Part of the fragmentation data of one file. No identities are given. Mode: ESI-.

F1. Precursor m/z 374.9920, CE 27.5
Tall, >50%: 59.0137 / 217.0028
Medium, 15-50%: 174.9923
Short, <15%: 374.9918

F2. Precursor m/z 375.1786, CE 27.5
Tall, >50%: 293.1757
Short, <15%: 124.0166 / 152.0114 / 265.1806 / 277.2534 / 294.1791

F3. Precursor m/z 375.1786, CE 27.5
Tall, >50%: 293.1758
Short, <15%: 124.0167 / 152.0113 / 265.1804 / 294.1789

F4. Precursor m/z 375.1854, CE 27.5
Tall, >50%: 291.0908 / 359.1532
Medium, 15-50%: 293.1757 / 333.2425
Short, <15%: 124.0167 / 159.0847 / 292.0920 / 294.1788 / 307.1914 / 334.2137 / 360.1548 / 375.1832

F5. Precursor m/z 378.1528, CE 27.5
Tall, >50%: 293.1758
Short, <15%: 124.0166 / 152.0116 / 265.1808 / 294.1793

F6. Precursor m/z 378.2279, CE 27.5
Tall, >50%: 277.1808 / 292.1917 / 378.2323
Medium, 15-50%: 100.0405 / 278.1872 / 334.2390
Short, <15%: 123.0328 / 124.0163 / 137.0241 / 138.0323 / 151.0275 / 249.1854 / 279.1955 / 293.1756 / 293.1992 / 304.1915 / 306.2078 / 316.2275

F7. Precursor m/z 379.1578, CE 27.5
Tall, >50%: 99.9258 / 116.9286 / 379.1579
Medium, 15-50%: 115.9208
Short, <15%: 84.9386 / 100.9336 / 117.9289 / 247.2063 / 347.1853

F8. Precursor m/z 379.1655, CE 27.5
Tall, >50%: 321.2069
Short, <15%: 124.0165 / 152.0118 / 322.2118

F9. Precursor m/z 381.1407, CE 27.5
Tall, >50%: 159.0846
Medium, 15-50%: 74.9907 / 91.0221
Short, <15%: 93.0013 / 160.0866 / 161.0639

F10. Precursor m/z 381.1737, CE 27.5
Tall, >50%: 99.9258 / 116.9286 / 381.1740
Medium, 15-50%: 100.9336 / 115.9208
Short, <15%: 84.9387 / 96.9602 / 117.9289

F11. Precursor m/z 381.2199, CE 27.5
Tall, >50%: 61.9879 / 65.0776 / 233.0022 / 236.1723 / 279.0634 / 303.1950 / 375.1668

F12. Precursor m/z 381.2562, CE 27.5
Tall, >50%: 69.7160 / 96.9600
Medium, 15-50%: 69.7126 / 71.8343 / 72.8587 / 88.0295 / 98.2265 / 114.4510 / 137.7989 / 243.4852

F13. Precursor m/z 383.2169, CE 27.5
Tall, >50%: 61.9883
Medium, 15-50%: 59.0138 / 67.9386 / 134.9335 / 216.8656 / 219.9770 / 241.9073

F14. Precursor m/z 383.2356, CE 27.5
Tall, >50%: 241.9073 / 273.8971
Medium, 15-50%: 61.9883 / 122.8939 / 137.9958 / 185.9172 / 195.1754 / 301.2177 / 319.1928 / 325.1843 / 355.0769
Short, <15%: 59.0138 / 123.0087 / 157.9232 / 183.0120 / 227.7501 / 237.1581 / 251.1652 / 255.9221

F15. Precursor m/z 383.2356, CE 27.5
Tall, >50%: 61.9883
Medium, 15-50%: 59.0136 / 80.9170 / 162.8488 / 176.8816 / 209.8365 / 223.2060 / 237.8692 / 265.1467

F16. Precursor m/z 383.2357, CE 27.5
Tall, >50%: 160.8420
Medium, 15-50%: 61.9883 / 241.9079 / 273.8974 / 325.1834
Short, <15%: 58.0594 / 59.0135 / 116.9283 / 122.8941 / 125.8749 / 183.0105 / 192.0458 / 221.2622 / 265.1417

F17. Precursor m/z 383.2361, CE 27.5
Tall, >50%: 69.9475 / 69.9509 / 74.0210 / 227.2413 / 332.4106

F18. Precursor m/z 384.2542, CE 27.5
Tall, >50%: 305.2098 / 306.2149 / 347.2229 / 348.2257
Medium, 15-50%: 304.2043 / 341.2474
Short, <15%: 137.0248 / 138.0325 / 157.8328 / 218.9305 / 248.1438 / 332.1871 / 346.6921 / 349.2271

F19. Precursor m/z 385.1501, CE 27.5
Tall, >50%: 59.0138

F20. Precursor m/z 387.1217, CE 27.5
Tall, >50%: 59.0137
Medium, 15-50%: 107.0139 / 139.9383 / 177.1987 / 183.0916 / 191.0102 / 213.1531

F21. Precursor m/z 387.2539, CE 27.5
Tall, >50%: 387.2502
Short, <15%: 138.0323 / 179.0356 / 254.2398 / 345.2677

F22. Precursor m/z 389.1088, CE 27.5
Tall, >50%: 61.9882
Medium, 15-50%: 167.0348
Short, <15%: 82.9541 / 123.0452

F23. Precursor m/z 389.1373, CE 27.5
Tall, >50%: 52.0735 / 61.9883
Medium, 15-50%: 58.9908 / 269.3069

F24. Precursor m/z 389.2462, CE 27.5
Tall, >50%: 332.1996
Medium, 15-50%: 331.1907
Short, <15%: 56.9752 / 59.0138 / 61.9882 / 78.8951 / 91.1083 / 102.1222 / 120.1559 / 122.0377 / 124.0163 / 137.0607 / 147.1161 / 167.0340 / 179.0351 / 332.1636 / 333.2037 / 347.1852 / 347.2588 / 374.2083

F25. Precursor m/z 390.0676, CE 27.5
Tall, >50%: 61.9883

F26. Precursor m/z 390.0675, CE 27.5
Tall, >50%: 61.9883

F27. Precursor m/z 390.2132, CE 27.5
Tall, >50%: 61.9883

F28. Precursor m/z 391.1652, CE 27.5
Tall, >50%: 333.2068
Medium, 15-50%: 334.2128
Short, <15%: 138.0323 / 179.0347 / 305.2119 / 391.1650

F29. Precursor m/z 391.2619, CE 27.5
Tall, >50%: 334.2145
Medium, 15-50%: 333.2069
Short, <15%: 167.0349 / 335.2175 / 376.2247

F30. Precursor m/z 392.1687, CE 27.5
Tall, >50%: 307.1912
Medium, 15-50%: 335.2180
Short, <15%: 138.0323 / 166.0270 / 279.1965 / 308.1947 / 334.2131

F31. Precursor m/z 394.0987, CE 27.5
Tall, >50%: 61.9883

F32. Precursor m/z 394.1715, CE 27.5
Tall, >50%: 61.9883
Short, <15%: 59.0138

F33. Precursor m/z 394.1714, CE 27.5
Tall, >50%: 61.9883
Short, <15%: 59.0138

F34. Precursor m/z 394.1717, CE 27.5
Tall, >50%: 61.9883

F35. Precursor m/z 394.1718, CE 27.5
Tall, >50%: 61.9883

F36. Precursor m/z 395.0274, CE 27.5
Tall, >50%: 96.9600 / 96.9696 / 395.0292
Medium, 15-50%: 78.9590 / 177.0192 / 297.0615
Short, <15%: 88.9880 / 133.0295 / 151.0403 / 175.0403 / 179.0345 / 219.0296 / 232.9764 / 290.9830 / 292.9974

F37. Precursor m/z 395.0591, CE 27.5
Tall, >50%: 193.0142 / 313.0564
Medium, 15-50%: 232.9940 / 275.0047
Short, <15%: 59.0137 / 96.9602 / 137.0245 / 149.0245 / 151.0402 / 165.0190 / 194.0176 / 207.0298 / 231.0153 / 235.0246 / 314.0590

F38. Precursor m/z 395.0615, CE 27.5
Tall, >50%: 88.9880
Medium, 15-50%: 60.9930

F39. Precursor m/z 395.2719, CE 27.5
Tall, >50%: 69.6659
Medium, 15-50%: 51.0973 / 54.6263 / 66.5576 / 76.4100 / 98.2254 / 185.7401 / 230.8606 / 301.4606 / 304.2639

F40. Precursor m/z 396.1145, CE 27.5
Tall, >50%: 61.9883
Medium, 15-50%: 244.0909
Short, <15%: 59.0138 / 243.0872

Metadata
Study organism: Ardisia japonica
Instrument: Q Exactive
Dataset: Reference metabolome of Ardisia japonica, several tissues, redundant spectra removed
